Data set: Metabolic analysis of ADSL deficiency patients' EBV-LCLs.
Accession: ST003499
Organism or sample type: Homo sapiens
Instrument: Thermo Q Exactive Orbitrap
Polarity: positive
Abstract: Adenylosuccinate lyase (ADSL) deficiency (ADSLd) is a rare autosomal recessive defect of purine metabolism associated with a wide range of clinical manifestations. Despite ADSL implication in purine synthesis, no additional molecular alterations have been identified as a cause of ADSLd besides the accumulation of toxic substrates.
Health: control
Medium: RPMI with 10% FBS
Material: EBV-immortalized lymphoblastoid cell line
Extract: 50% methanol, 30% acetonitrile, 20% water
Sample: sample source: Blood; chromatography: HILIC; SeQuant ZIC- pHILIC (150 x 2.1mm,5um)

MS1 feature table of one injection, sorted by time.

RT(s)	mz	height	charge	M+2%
465	208.119	9.4e4	-	-
467	211.144	1.0e5	-	-
468	254.139	1.1e5	-	-
469	146.113	1.6e5	-	-
469	239.089	1.2e5	-	-
469	169.097	1.1e5	-	-
469	118.065	9.3e4	-	-
469	520.332	8.7e4	-	-
469	158.097	8.7e4	-	-
469	184.133	8.3e4	-	-
470	383.217	1.7e5	-	-
470	146.122	1.5e5	-	-
470	102.068	1.4e5	-	-
470	113.071	1.0e5	-	-
472	144.928	1.8e5	-	-
472	163.054	9.5e4	-	-
473	95.060	5.7e5	-	-
473	147.022	9.4e4	-	-
473	124.082	8.6e4	-	-
473	186.222	8.2e4	-	-
473	296.150	7.8e4	-	-
474	84.064	3.7e5	-	-
474	105.042	3.3e5	-	-
474	212.128	1.4e5	-	-
474	107.070	1.3e5	-	-
474	179.128	1.1e5	-	-
474	171.105	1.0e5	-	-
474	104.067	8.4e4	-	-
474	215.023	8.2e4	-	-
475	255.101	6.8e5	-	-
475	190.098	3.6e5	-	-
475	125.084	1.4e5	-	-
475	156.138	1.3e5	-	-
475	129.127	9.4e4	-	-
475	188.027	9.3e4	-	-
475	133.076	9.2e4	-	-
475	155.118	8.9e4	-	-
475	223.169	8.3e4	-	-
477	139.050	1.5e5	-	-
478	166.117	3.7e5	-	-
478	335.157	1.6e5	-	-
478	102.055	1.4e5	-	-
478	242.158	1.3e5	-	-
479	149.027	3.3e5	-	-
479	167.082	1.5e5	-	-
480	430.071	1.3e5	-	-
480	206.072	8.6e4	-	-
482	115.095	9.9e4	-	-
483	188.035	5.9e5	-	-
483	210.017	2.1e5	-	-
483	250.010	1.1e5	-	-
484	400.244	3.2e5	-	-
484	432.068	1.3e5	-	-
484	342.202	1.1e5	-	-
485	247.079	2.0e5	-	-
485	140.071	1.2e5	-	-
485	268.154	8.8e4	-	-
487	188.128	9.2e4	-	-
488	149.117	1.2e5	-	-
488	139.050	1.1e5	-	-
491	224.186	7.8e4	-	-
492	228.269	1.1e5	-	-
492	201.087	9.4e4	-	-
493	156.102	1.8e5	-	-
493	231.143	1.0e5	-	-
493	212.081	9.9e4	-	-
493	286.201	9.4e4	-	-
493	158.096	8.6e4	-	-
494	279.159	3.0e5	-	-
494	269.039	2.1e5	-	-
494	291.021	2.0e5	-	-
494	212.033	9.6e4	-	-
494	171.120	9.3e4	-	-
496	170.118	1.6e5	-	-
496	240.171	1.0e5	-	-
496	107.060	9.8e4	-	-
496	155.082	9.7e4	-	-
496	187.999	9.4e4	-	-
496	210.113	8.6e4	-	-
497	185.092	1.5e5	-	-
497	145.134	8.7e4	-	-
497	149.071	8.6e4	-	-
498	140.011	2.6e5	-	-
499	235.913	3.9e5	-	-
499	197.090	3.2e5	-	-
499	212.127	1.6e5	-	-
499	343.234	1.5e5	-	-
499	232.118	1.1e5	-	-
499	112.076	1.1e5	-	-
499	269.111	1.0e5	-	-
499	237.911	1.0e5	-	-
499	786.163	8.9e4	-	-
501	98.984	3.3e5	-	-
501	176.111	2.1e5	-	-
501	298.097	1.3e5	-	-
501	264.159	1.1e5	-	-
501	372.186	1.1e5	-	-
502	190.050	1.1e5	-	-
502	112.051	1.1e5	-	-
502	214.117	8.8e4	-	-
